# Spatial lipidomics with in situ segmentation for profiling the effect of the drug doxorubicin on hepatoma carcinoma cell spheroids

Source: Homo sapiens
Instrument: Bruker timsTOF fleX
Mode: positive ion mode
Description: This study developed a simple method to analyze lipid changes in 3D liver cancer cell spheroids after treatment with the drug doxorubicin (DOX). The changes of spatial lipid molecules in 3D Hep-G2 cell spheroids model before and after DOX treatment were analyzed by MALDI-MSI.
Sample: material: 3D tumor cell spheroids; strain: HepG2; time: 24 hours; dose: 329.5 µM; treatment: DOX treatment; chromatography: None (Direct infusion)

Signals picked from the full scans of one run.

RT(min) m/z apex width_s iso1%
7.00 273.036 1.6e4 1 19
7.02 457.014 4.7e3 0 -
7.03 395.111 7.0e3 1 14
7.03 283.066 5.2e3 1 -
7.03 457.014 5.0e3 0 -
7.06 527.152 4.7e3 1 -
7.06 365.125 4.7e3 1 -
7.06 273.035 2.3e4 2 15
7.06 184.070 2.1e4 1 -
7.06 732.544 7.5e3 1 43
7.06 361.967 6.0e3 2 -
7.06 758.559 5.0e3 1 47
7.06 760.575 7.9e3 1 45
7.07 395.111 5.9e3 2 -
7.09 273.036 1.8e4 1 16
7.09 361.967 4.8e3 1 35
7.09 732.544 1.5e4 2 38
7.09 758.560 1.1e4 1 42
7.09 457.014 4.5e3 0 -
7.11 782.557 9.3e3 2 43
7.11 754.526 6.3e3 2 -
7.13 273.035 1.4e4 0 15
7.14 395.111 4.5e3 1 19
7.15 273.035 1.3e4 1 16
7.16 273.036 1.4e4 1 15
7.16 760.575 1.7e4 1 50
7.16 786.591 1.4e4 1 53
7.16 732.544 1.4e4 1 44
7.16 758.559 1.0e4 1 48
7.16 808.572 6.0e3 1 50
7.18 395.111 6.5e3 1 12
7.20 361.967 8.6e3 1 39
7.20 344.965 4.6e3 1 20
7.20 433.233 4.6e3 1 34
7.21 395.111 5.7e3 1 -
7.22 367.106 4.9e3 1 -
7.23 760.575 1.8e4 1 45
7.23 273.036 1.7e4 1 14
7.23 786.591 1.7e4 1 50
7.23 758.560 1.4e4 1 47
7.23 733.548 7.9e3 1 -
7.23 706.529 4.9e3 1 -
7.23 808.573 6.8e3 1 -
7.24 732.544 1.7e4 1 -
7.24 754.526 7.0e3 1 49
7.24 780.542 4.8e3 1 46
7.24 457.013 4.4e3 0 -
7.26 457.014 9.1e3 0 -
7.26 782.557 9.8e3 3 47
7.30 273.035 1.3e4 1 18
7.30 786.590 9.3e3 2 46
7.32 395.111 5.5e3 1 14
7.34 361.967 9.0e3 1 38
7.34 433.233 4.6e3 1 43
7.35 732.544 9.4e3 3 41
7.35 527.151 4.7e3 1 23
7.36 395.111 5.7e3 1 -
7.37 184.070 2.1e4 1 -
7.37 786.590 1.1e4 1 49
7.37 273.035 1.1e4 0 16
7.37 761.578 5.9e3 1 -
7.37 759.563 4.4e3 1 -
7.38 273.035 1.5e4 1 17
7.38 732.544 1.7e4 1 -
7.38 758.559 1.1e4 1 50
7.39 273.035 1.3e4 0 -
7.39 760.575 1.9e4 1 47
7.39 782.557 1.2e4 1 45
7.39 754.526 9.0e3 1 40
7.39 733.547 7.5e3 1 56
7.39 808.573 7.0e3 1 48
7.39 788.603 4.9e3 0 34
7.39 706.529 4.9e3 1 47
7.39 780.541 4.7e3 1 -
7.40 754.526 8.1e3 1 42
7.40 395.111 4.6e3 1 -
7.40 760.575 1.4e4 1 46
7.40 732.544 1.2e4 1 40
7.40 782.557 1.1e4 1 46
7.40 758.559 7.4e3 1 50
7.40 273.035 6.9e3 1 -
7.40 786.590 6.9e3 1 51
7.40 808.572 5.9e3 1 48
7.40 780.541 4.8e3 1 47
7.43 184.070 2.5e4 0 -
7.44 184.070 2.1e4 1 7
7.44 808.572 5.6e3 1 45
7.44 273.035 2.3e4 0 17
7.44 732.544 1.3e4 1 43
7.44 786.590 9.5e3 1 49
7.44 758.559 9.1e3 1 44
7.44 361.967 4.8e3 0 40
7.49 361.967 7.4e3 1 35
7.49 433.233 4.9e3 1 37
7.51 395.111 4.4e3 1 16
7.52 273.035 1.3e4 0 16
7.52 457.014 4.6e3 0 -
7.53 754.526 9.8e3 0 48
7.53 704.513 4.5e3 0 46
7.54 273.035 1.7e4 0 18
7.54 754.526 9.1e3 1 44
7.54 706.529 6.8e3 1 40
7.54 734.557 5.1e3 1 38
7.55 361.967 5.0e3 1 36
7.55 760.575 2.5e4 1 47
7.55 732.544 2.0e4 1 46
7.55 782.557 1.4e4 1 48
7.55 786.590 1.3e4 1 49
7.55 758.559 1.3e4 1 46
7.55 808.572 7.0e3 1 48
7.55 780.541 5.2e3 1 47
7.57 496.715 1.6e4 0 -
7.57 495.707 5.2e3 0 -
7.57 760.575 1.4e4 1 43
7.57 732.544 1.2e4 1 46
7.57 273.035 1.1e4 1 18
7.57 758.559 7.4e3 1 -
7.57 382.820 1.5e4 1 -
7.57 381.813 8.5e3 1 -
7.57 457.013 5.4e3 1 -
7.57 780.541 4.4e3 1 -
7.58 395.111 6.0e3 0 -
7.59 786.590 8.5e3 1 46
7.62 273.035 1.7e4 2 17
7.62 361.967 7.0e3 2 34
7.65 366.104 1.7e4 1 19
7.66 786.590 1.1e4 1 51
7.66 759.563 4.5e3 1 -
7.66 273.036 1.1e4 1 -
7.67 780.541 4.7e3 1 -
7.67 732.544 1.7e4 1 -
7.67 758.559 9.4e3 1 -
7.67 782.557 8.4e3 1 47
7.67 754.526 7.4e3 1 42
7.67 733.547 6.8e3 1 -
7.67 808.572 5.0e3 1 -
7.68 782.557 1.4e4 1 46
7.68 754.526 8.6e3 1 49
7.68 808.572 6.4e3 1 51
7.68 706.529 4.5e3 1 43
7.71 780.542 4.5e3 1 -
7.71 760.575 1.7e4 1 43
7.71 273.036 1.5e4 1 15
7.71 732.544 1.4e4 1 41
7.71 786.590 9.2e3 1 48
7.71 361.967 4.4e3 1 38
7.71 382.820 7.1e3 0 -
7.72 496.716 8.6e3 0 -
7.72 381.813 4.4e3 0 -
7.72 758.559 8.4e3 1 42
7.78 361.967 5.7e3 2 -
7.79 433.233 4.9e3 1 36
7.80 786.590 8.7e3 1 53
7.81 732.544 1.3e4 1 43
7.81 758.560 7.4e3 2 55
7.83 782.557 1.0e4 0 45
7.83 754.526 6.2e3 0 -
7.83 808.573 4.9e3 0 50
7.83 273.035 6.1e3 0 -
7.85 273.036 7.9e3 1 -
7.86 782.557 1.1e4 2 45
7.86 754.526 7.0e3 3 45
7.86 395.111 4.8e3 1 -
7.86 788.604 4.3e3 1 41
7.86 760.575 2.1e4 1 46
7.86 732.544 1.7e4 1 45
7.86 273.035 1.6e4 0 15
7.86 706.529 5.6e3 1 40
7.86 361.967 4.5e3 1 -
7.87 395.111 4.6e3 1 16
7.88 786.590 1.1e4 1 46
7.88 758.560 9.1e3 1 50
7.88 808.572 7.4e3 2 47
7.88 780.542 5.5e3 1 46
7.88 457.014 6.7e3 0 -
7.93 184.070 2.4e4 2 7
7.93 361.967 8.6e3 1 -
7.93 247.084 4.4e3 1 -
7.94 395.111 5.0e3 1 19
7.95 786.590 1.1e4 2 52
7.95 273.036 2.2e4 0 18
7.96 732.544 1.4e4 2 49
7.96 758.559 1.0e4 2 45
7.96 706.528 5.3e3 1 -
7.99 732.544 1.8e4 1 46
7.99 273.035 1.1e4 1 18
7.99 758.559 1.1e4 1 48
7.99 754.526 8.1e3 2 -
7.99 783.560 6.1e3 2 70
7.99 706.529 5.1e3 1 37
7.99 457.014 5.6e3 0 -
7.99 395.111 4.3e3 1 18
8.00 782.557 1.4e4 2 -
8.00 381.074 4.8e3 0 -
8.01 273.036 2.0e4 0 16
8.01 760.575 2.0e4 1 45
8.01 732.544 1.7e4 1 48
8.01 758.559 1.3e4 1 44
8.01 786.590 1.3e4 1 44
8.01 808.573 6.8e3 1 45
